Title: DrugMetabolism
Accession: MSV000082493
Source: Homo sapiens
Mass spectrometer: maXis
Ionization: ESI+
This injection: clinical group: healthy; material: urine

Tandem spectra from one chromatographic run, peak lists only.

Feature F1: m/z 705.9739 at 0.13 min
Major [50-100%]: 644.0091 | Moderate [15-50%]: 645.0095 705.9802 | Minor [0-15%]: 348.1185 471.2087 498.0127 609.7648 622.0312 634.5070 641.0653

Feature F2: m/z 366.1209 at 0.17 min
Major [50-100%]: 164.0288 243.0816 248.0180 293.9058 305.2335 311.8796 325.9003 341.2200 346.9059 361.8370

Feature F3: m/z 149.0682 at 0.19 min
Major [50-100%]: 105.0313 106.9984 110.0052 127.0291 128.0110 143.9764

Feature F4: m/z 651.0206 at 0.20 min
Major [50-100%]: 337.1031 338.1078 | Minor [0-15%]: 90.9734 185.0381 339.1117 362.8091 365.9138 487.8523 561.3391 636.8543

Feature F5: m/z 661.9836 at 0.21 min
Major [50-100%]: 659.9834 | Moderate [15-50%]: 304.8965 320.8685 | Minor [0-15%]: 122.9211 242.9214 248.8722 258.8987 402.8202 456.8485 661.9796

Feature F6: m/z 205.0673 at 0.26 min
Major [50-100%]: 205.0670 | Minor [0-15%]: 84.9536 128.0682 131.0862 144.9900 145.0105 148.0526 159.0736 163.0027 181.0112

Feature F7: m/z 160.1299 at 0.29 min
Major [50-100%]: 160.1303 | Minor [0-15%]: 113.9629 128.0039 135.9450 137.0251 140.9452 146.9625 147.0358 155.0389

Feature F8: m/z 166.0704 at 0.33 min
Major [50-100%]: 166.0702 | Minor [0-15%]: 116.9931 122.0206 124.0437 132.0115 140.0167 143.0069 144.0087 149.0453 163.0294

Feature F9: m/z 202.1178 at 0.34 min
Major [50-100%]: 202.1180 | Moderate [15-50%]: 158.1247 | Minor [0-15%]: 88.0855 98.0904 130.9656 140.1084 159.9658 166.0426 175.0430 183.9686

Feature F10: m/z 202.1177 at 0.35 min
Major [50-100%]: 202.1191 | Minor [0-15%]: 114.0514 128.0113 132.0588 140.1156 163.9601 191.0825

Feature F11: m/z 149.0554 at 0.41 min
Major [50-100%]: 149.0582 | Moderate [15-50%]: 105.0302 | Minor [0-15%]: 81.0301 84.9555 90.9435 106.0345 130.0053 132.0012

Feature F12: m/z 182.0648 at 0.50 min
Major [50-100%]: 182.0669 | Moderate [15-50%]: 141.9560 | Minor [0-15%]: 90.9436 97.9633 105.0305 135.0748 139.9666 152.0110 159.9682 168.0025

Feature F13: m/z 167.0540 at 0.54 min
Major [50-100%]: 167.0542 | Moderate [15-50%]: 143.9979 | Minor [0-15%]: 84.9558 102.9641 124.0474 125.9822 147.0358 148.0281 157.0235 162.0212

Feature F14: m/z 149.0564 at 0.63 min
Major [50-100%]: 149.0589 | Minor [0-15%]: 88.0073 104.9926 105.0266 118.9814 122.0141 126.9980

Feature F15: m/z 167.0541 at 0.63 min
Major [50-100%]: 167.0543 | Moderate [15-50%]: 120.0775 | Minor [0-15%]: 84.9567 102.9698 110.0333 120.9743 122.0884 125.9789 131.0586 143.9901

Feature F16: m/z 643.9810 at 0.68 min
Major [50-100%]: 149.0591 602.0208 640.9998 | Moderate [15-50%]: 337.0988 368.8110 433.8770 451.0484 517.8464 552.8017 553.0051

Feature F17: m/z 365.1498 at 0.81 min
Major [50-100%]: 205.9592 239.0997 243.0969 243.1234 292.8885 321.8791 353.8584 360.8200

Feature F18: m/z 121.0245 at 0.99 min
Major [50-100%]: 121.0259 | Minor [0-15%]: 78.9772 96.9951

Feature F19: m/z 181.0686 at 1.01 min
Major [50-100%]: 181.0695 | Moderate [15-50%]: 141.9545 | Minor [0-15%]: 120.9812 131.9712 136.0474 142.9799 159.9620 163.9366 172.9529 174.9657

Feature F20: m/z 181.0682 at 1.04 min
Major [50-100%]: 181.0714 | Minor [0-15%]: 84.9518 123.0396 138.0649 141.9537 157.9711 159.9670 159.9999 163.0638 177.9765

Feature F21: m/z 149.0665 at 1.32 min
Major [50-100%]: 105.0294 130.0034

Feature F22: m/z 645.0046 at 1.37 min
Major [50-100%]: 205.1022 337.1113 481.3658 505.8781 | Moderate [15-50%]: 386.0663 505.0058 543.6842 584.3788 602.0213 608.7197

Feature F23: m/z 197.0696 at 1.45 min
Major [50-100%]: 197.0662 | Minor [0-15%]: 113.9801 129.9379 140.0450 154.9326 170.9585 173.0167 174.9698 192.9848

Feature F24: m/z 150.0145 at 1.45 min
Major [50-100%]: 111.0202 118.9414 133.0778 | Moderate [15-50%]: 131.0010

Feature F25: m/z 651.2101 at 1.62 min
Major [50-100%]: 337.1070 | Moderate [15-50%]: 338.1041 | Minor [0-15%]: 339.1121 350.9529 450.8392 473.0247 525.7861 561.9988 579.2552 622.0499

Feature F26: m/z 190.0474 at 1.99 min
Major [50-100%]: 190.0500 | Moderate [15-50%]: 162.0529 | Minor [0-15%]: 100.0131 146.0532 146.0701 149.9660 160.0327 163.0561 168.0060 173.0286

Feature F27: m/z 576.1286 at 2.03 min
Major [50-100%]: 397.0774 415.0825 | Moderate [15-50%]: 180.0673 236.0203 254.0318 255.0349 327.1075 | Minor [0-15%]: 272.0423 345.2232 398.0722

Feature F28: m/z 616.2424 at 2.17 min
Major [50-100%]: 255.1777 477.9827 540.0107 616.2426 | Moderate [15-50%]: 122.0233 269.0490 287.0946 301.1798 415.9750 558.0251

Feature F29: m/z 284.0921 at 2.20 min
Major [50-100%]: 91.0484 147.0712 225.0709 277.0857 284.0912 | Moderate [15-50%]: 188.0370 259.0710 260.0621 260.8982 270.0598

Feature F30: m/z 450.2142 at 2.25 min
Major [50-100%]: 450.2192 | Minor [0-15%]: 188.9128 199.1086 215.1081 274.1835 276.1682 349.1343 414.3961 429.9653 448.2433

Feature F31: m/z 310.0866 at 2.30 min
Major [50-100%]: 181.0422 281.0027 | Moderate [15-50%]: 130.0482 262.9889 299.0088 304.0096 310.0868 | Minor [0-15%]: 163.0064 181.0156 182.0459

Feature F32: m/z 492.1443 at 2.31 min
Major [50-100%]: 492.1446 | Moderate [15-50%]: 316.1070 | Minor [0-15%]: 135.0489 182.0637 276.9846 314.0948 337.1068 344.0584 349.9508 419.9616

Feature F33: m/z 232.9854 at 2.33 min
Major [50-100%]: 232.9837 | Moderate [15-50%]: 153.0285 192.9179 209.0637 215.0530 218.0498 | Minor [0-15%]: 146.9951 197.0873 210.0602 223.1118

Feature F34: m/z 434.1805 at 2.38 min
Major [50-100%]: 434.1803 | Moderate [15-50%]: 199.1117 258.1504 | Minor [0-15%]: 83.0160 149.0560 162.0827 200.1099 306.9627 415.1366 432.0336

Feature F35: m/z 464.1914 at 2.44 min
Major [50-100%]: 213.0905 | Moderate [15-50%]: 214.0950 | Minor [0-15%]: 149.0555 165.0629 181.0308 199.0737 287.9592 294.0528 308.9954 379.9399

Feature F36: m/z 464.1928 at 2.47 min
Major [50-100%]: 199.0742 | Moderate [15-50%]: 90.0877 375.1061 | Minor [0-15%]: 182.0867 200.0758 214.0861 278.0219 290.1434 337.1032 376.1240

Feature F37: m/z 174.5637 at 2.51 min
Major [50-100%]: 166.0492 | Moderate [15-50%]: 113.0663 167.0513 | Minor [0-15%]: 84.9475 109.0601 134.0608 147.0662 152.0325 156.0450 170.9783

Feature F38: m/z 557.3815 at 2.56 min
Major [50-100%]: 261.2065 | Moderate [15-50%]: 262.2136 | Minor [0-15%]: 246.9797 251.1095 277.1987 296.6918 438.5276 472.8605 484.4780 493.9968

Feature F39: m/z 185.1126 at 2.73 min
Major [50-100%]: 185.1138 | Moderate [15-50%]: 163.1169 | Minor [0-15%]: 97.0603 121.0629 125.0514 142.9838 143.9565 145.1033 172.0354 179.0217

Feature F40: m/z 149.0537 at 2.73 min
Major [50-100%]: 149.0566 | Minor [0-15%]: 89.0567 105.0318 115.0202 125.0330 128.0142

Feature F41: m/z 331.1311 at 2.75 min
Major [50-100%]: 331.1302 | Moderate [15-50%]: 149.0571 | Minor [0-15%]: 150.0893 258.1293 273.1519 283.1230 284.1305 299.1588 315.1049 316.1040

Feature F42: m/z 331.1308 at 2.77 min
Major [50-100%]: 331.1302 | Minor [0-15%]: 149.0572 150.0893 258.1321 272.1444 273.1487 283.1306 298.1474 299.1481 316.1055

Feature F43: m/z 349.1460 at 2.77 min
Major [50-100%]: 198.0567 | Moderate [15-50%]: 151.0976 168.0996 | Minor [0-15%]: 136.0719 152.0877 169.1065 180.0480 182.0460 199.0603 200.0545

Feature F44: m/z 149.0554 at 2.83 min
Major [50-100%]: 149.0571 | Minor [0-15%]: 104.9804 105.0283 117.0522 130.0619 132.0026

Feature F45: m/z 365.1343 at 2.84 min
Major [50-100%]: 365.1362 | Minor [0-15%]: 150.0963 152.0881 167.0936 168.1004 184.9709 200.0729 214.0508 251.0883 283.0053

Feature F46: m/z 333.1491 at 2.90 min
Major [50-100%]: 149.0569 331.1271 333.1475 | Moderate [15-50%]: 105.0280 182.0606 | Minor [0-15%]: 152.0861 240.1124 283.1288 284.1202 311.9525

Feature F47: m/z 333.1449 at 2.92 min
Major [50-100%]: 149.0572 331.1313 | Minor [0-15%]: 105.0280 150.0568 182.0643 258.1307 283.1245 300.1657 331.2117 333.1492

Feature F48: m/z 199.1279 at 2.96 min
Major [50-100%]: 199.1296 | Moderate [15-50%]: 176.9698 | Minor [0-15%]: 156.9723 157.9974 174.9686 176.0083 180.9409 192.9926 193.0511 193.0779

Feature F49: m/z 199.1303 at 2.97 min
Major [50-100%]: 199.1284 | Moderate [15-50%]: 97.0977 | Minor [0-15%]: 91.0482 97.0013 135.1151 141.9276 165.0941 177.9513 181.9038 182.9560

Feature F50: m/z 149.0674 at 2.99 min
Major [50-100%]: 105.0289 116.9643 127.0431 | Moderate [15-50%]: 139.0465

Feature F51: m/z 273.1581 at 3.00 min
Major [50-100%]: 273.1618 | Moderate [15-50%]: 144.0721 210.1262 | Minor [0-15%]: 130.0843 202.9622 210.0985 228.1461 231.0314 243.0635 251.0910

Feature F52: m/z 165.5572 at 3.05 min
Major [50-100%]: 84.9560 | Moderate [15-50%]: 120.0027 120.9827 123.0494 125.9858 126.0614 142.9731 148.0738 157.0458 162.0041

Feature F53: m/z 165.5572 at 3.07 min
Major [50-100%]: 84.9537 161.9998 | Moderate [15-50%]: 105.0220 106.0363 141.0065 143.9936 144.0727 148.0713 149.0941 152.0370

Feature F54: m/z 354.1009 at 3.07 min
Major [50-100%]: 274.1414 354.1006 | Moderate [15-50%]: 189.0567 275.1471 | Minor [0-15%]: 152.1051 161.0533 196.8823 273.1349 315.0549 329.9669

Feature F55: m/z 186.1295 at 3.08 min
Major [50-100%]: 163.1139 | Moderate [15-50%]: 145.1034 181.1232 186.1320 | Minor [0-15%]: 105.0201 109.0575 116.9494 161.9656 164.0606 181.9484

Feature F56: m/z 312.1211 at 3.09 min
Major [50-100%]: 149.0563 312.1198 | Moderate [15-50%]: 277.1536 310.2039 | Minor [0-15%]: 198.9791 227.9236 251.1495 269.0698 286.1019 301.1086

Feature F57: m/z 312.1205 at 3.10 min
Major [50-100%]: 312.1201 | Moderate [15-50%]: 149.0570 310.2021 | Minor [0-15%]: 85.0199 149.0963 201.0990 253.0452 253.1471 270.1009 293.0699

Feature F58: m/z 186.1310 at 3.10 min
Major [50-100%]: 163.1145 | Minor [0-15%]: 84.9533 98.9832 125.9829 127.0894 136.0818 145.0971 165.1101 171.0072 181.1221

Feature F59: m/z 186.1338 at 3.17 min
Major [50-100%]: 163.1139 | Moderate [15-50%]: 145.1000 181.1244 186.1308 | Minor [0-15%]: 75.0171 127.0971 163.9386 164.1144 172.9678 182.9918

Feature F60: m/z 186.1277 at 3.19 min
Major [50-100%]: 163.1131 | Moderate [15-50%]: 127.0920 145.1033 181.1243 | Minor [0-15%]: 76.9995 89.0416 105.9317 121.0662 164.0032 169.9615

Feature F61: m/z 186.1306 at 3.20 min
Major [50-100%]: 163.1137 | Moderate [15-50%]: 145.1015 | Minor [0-15%]: 75.0192 79.0166 98.9811 127.0836 127.1033 128.9469 143.1073 164.1283

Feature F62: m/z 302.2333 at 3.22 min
Major [50-100%]: 302.2349 | Moderate [15-50%]: 85.0249 243.1590 | Minor [0-15%]: 103.0684 143.8656 172.9506 240.0643 258.1587 270.9761 281.0516

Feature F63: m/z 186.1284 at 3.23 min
Major [50-100%]: 163.1127 | Moderate [15-50%]: 181.1263 186.1298 | Minor [0-15%]: 83.0801 95.0097 105.9300 145.1042 149.0522 165.0079 182.1235

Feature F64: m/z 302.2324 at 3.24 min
Major [50-100%]: 302.2342 | Moderate [15-50%]: 85.0284 243.1550 | Minor [0-15%]: 166.9425 190.9553 200.0978 244.0422 254.9786 259.1467 274.9623

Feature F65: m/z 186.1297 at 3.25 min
Major [50-100%]: 163.1131 | Moderate [15-50%]: 145.1023 181.1216 | Minor [0-15%]: 79.0135 89.0387 93.0303 98.9814 127.0882 133.0973 181.0142

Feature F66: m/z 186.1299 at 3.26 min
Major [50-100%]: 163.1120 | Moderate [15-50%]: 145.1020 181.1261 | Minor [0-15%]: 77.0036 103.0540 127.0841 129.0882 145.9314 164.1200 186.1287

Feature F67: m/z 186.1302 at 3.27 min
Major [50-100%]: 163.1122 | Moderate [15-50%]: 181.1236 186.1314 | Minor [0-15%]: 127.0914 130.0007 145.1029 163.9377 164.1163 165.1121 170.9943

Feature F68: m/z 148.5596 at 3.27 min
Major [50-100%]: 105.0291 130.0051 | Moderate [15-50%]: 106.0304 128.0186 132.0003

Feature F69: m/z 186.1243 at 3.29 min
Major [50-100%]: 163.1138 181.1266 | Moderate [15-50%]: 127.0902 145.1009 186.1258 | Minor [0-15%]: 121.0591 161.1012 162.9958 163.1574 166.9847

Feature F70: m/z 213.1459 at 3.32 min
Major [50-100%]: 213.1461 | Minor [0-15%]: 105.0304 131.9268 142.0210 177.0058 181.0389 189.0600 191.0973 195.1018 200.0991

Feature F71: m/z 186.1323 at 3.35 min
Major [50-100%]: 163.1115 | Moderate [15-50%]: 127.0912 145.1035 164.0674 | Minor [0-15%]: 85.0638 155.9666 163.1580 164.1170 167.0666 181.1263

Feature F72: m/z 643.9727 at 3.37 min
Major [50-100%]: 233.9641 257.0307 329.9626 332.0866 443.9964 556.9407 577.9978 602.0365 603.0095 641.0034

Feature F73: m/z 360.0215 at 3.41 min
Major [50-100%]: 358.2591 | Moderate [15-50%]: 155.1413 | Minor [0-15%]: 85.0250 144.0952 163.0770 202.1071 285.0510 299.1919 319.0239 339.9326

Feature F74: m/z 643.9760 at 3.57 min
Major [50-100%]: 244.1378 336.0756 379.4291 462.1739 467.1047 518.8041 541.9130 602.0195 641.0106 641.1671

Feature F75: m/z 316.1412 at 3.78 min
Major [50-100%]: 149.0571 | Minor [0-15%]: 105.0306 150.0630 179.0006 212.1086 240.0539 251.0199 266.1342 269.9062 314.0835

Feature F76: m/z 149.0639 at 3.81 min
Major [50-100%]: 105.0292

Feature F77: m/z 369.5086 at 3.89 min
Major [50-100%]: 349.0021 | Moderate [15-50%]: 184.9655 201.0678 202.9962 233.0316 247.9234 297.9717 328.9800 338.9986 360.0061

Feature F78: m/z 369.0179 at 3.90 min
Major [50-100%]: 157.9527 177.0278 193.0001 203.2496 279.9524 313.9991 324.9954 340.0200 345.0037 367.1341

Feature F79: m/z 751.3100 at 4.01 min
Major [50-100%]: 437.1919 | Moderate [15-50%]: 438.1963 | Minor [0-15%]: 265.0819 316.9828 337.1095 539.0422 552.8456 554.0126 580.9790 634.7878

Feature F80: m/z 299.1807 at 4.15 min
Major [50-100%]: 299.1818 | Minor [0-15%]: 210.9411 212.9186 216.0605 244.0422 253.1772 276.7073 282.0289 284.9055 293.9184

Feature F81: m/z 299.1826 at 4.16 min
Major [50-100%]: 299.1818 | Minor [0-15%]: 163.0727 179.9996 202.9747 235.9258 257.0365 266.9519 271.0941 273.1321 275.0978

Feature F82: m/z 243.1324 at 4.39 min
Major [50-100%]: 243.1350 | Minor [0-15%]: 128.1115 131.9629 158.9295 202.9277

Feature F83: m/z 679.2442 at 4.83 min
Major [50-100%]: 365.1385 | Moderate [15-50%]: 337.1061 366.1439 | Minor [0-15%]: 338.1056 345.2446 367.2901 407.2719 497.0890 508.9250 570.4799

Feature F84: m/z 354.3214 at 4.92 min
Major [50-100%]: 331.3036 | Moderate [15-50%]: 313.2928 | Minor [0-15%]: 79.0176 85.0928 147.0873 291.1017 314.2939 332.3094 349.3190 351.1428

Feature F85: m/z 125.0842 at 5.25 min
Major [50-100%]: 83.0561 115.9619 | Moderate [15-50%]: 101.9464

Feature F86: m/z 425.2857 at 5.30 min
Major [50-100%]: 425.2883 | Minor [0-15%]: 167.0334 248.9042 294.8994 385.1419 398.2013

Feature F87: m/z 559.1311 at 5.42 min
Major [50-100%]: 559.1312 | Minor [0-15%]: 137.1033 161.1088 223.0530 227.0389 337.1018 357.0642 362.8662 373.1001 374.1033

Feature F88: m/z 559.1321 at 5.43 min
Major [50-100%]: 559.1316 | Minor [0-15%]: 223.0649 225.0637 300.0639 301.0622 355.0598 357.0659 372.1079 373.1074 374.1064

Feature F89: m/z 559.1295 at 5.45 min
Major [50-100%]: 559.1312 | Minor [0-15%]: 149.0688 283.0598 299.0903 318.9556 357.0684 371.1018 372.0965 373.1195 507.4170

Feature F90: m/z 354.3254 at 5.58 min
Major [50-100%]: 331.3022 | Moderate [15-50%]: 311.2740 313.2900 314.2978 332.3046 354.3207 | Minor [0-15%]: 77.0037 127.0914 295.2842 349.3144

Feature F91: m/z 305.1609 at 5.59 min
Major [50-100%]: 305.1577 | Minor [0-15%]: 163.9009 199.1750 235.8941 246.8885 285.0339

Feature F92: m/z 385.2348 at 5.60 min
Major [50-100%]: 385.2383 | Moderate [15-50%]: 338.3395 383.3068 | Minor [0-15%]: 321.3089 324.0944 338.7926 339.3498 340.3516 369.1727 383.2738

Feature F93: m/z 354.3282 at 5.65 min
Major [50-100%]: 331.3029 | Moderate [15-50%]: 131.0866 313.2917 332.3029 349.3109 | Minor [0-15%]: 76.9981 105.0321 147.0826 296.2769 333.3007

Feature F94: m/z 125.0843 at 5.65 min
Major [50-100%]: 115.9550 116.9697 | Moderate [15-50%]: 84.0390 85.0698 102.9542 117.9573

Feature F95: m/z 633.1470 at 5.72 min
Major [50-100%]: 633.1522 | Minor [0-15%]: 223.0691 301.0573 337.0986 355.0514 356.0625 357.0762 371.1069 372.0994 374.1007

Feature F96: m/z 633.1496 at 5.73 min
Major [50-100%]: 633.1509 | Minor [0-15%]: 223.0641 299.0674 301.0625 357.0669 371.0993 372.0997 373.0977 374.0972 447.1123

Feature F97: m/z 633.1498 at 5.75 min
Major [50-100%]: 633.1507 | Minor [0-15%]: 223.0635 297.0837 357.0786 362.0203 371.1013 372.0990 373.0979 374.1030 447.1217

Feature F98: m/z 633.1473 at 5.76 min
Major [50-100%]: 633.1503 | Minor [0-15%]: 202.8796 255.8874 298.0863 351.0476 357.0640 371.1052 372.1015 373.1033 447.1186

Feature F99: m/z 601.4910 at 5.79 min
Major [50-100%]: 601.4885 | Moderate [15-50%]: 229.0084 | Minor [0-15%]: 123.0422 178.9911 198.0088 217.0004 263.0946 267.1486 530.6926 598.5748

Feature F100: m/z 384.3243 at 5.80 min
Major [50-100%]: 384.3287 | Minor [0-15%]: 127.0700 190.9972 195.9823 196.9276 282.1606 300.7905 321.3177 339.1740 339.3448
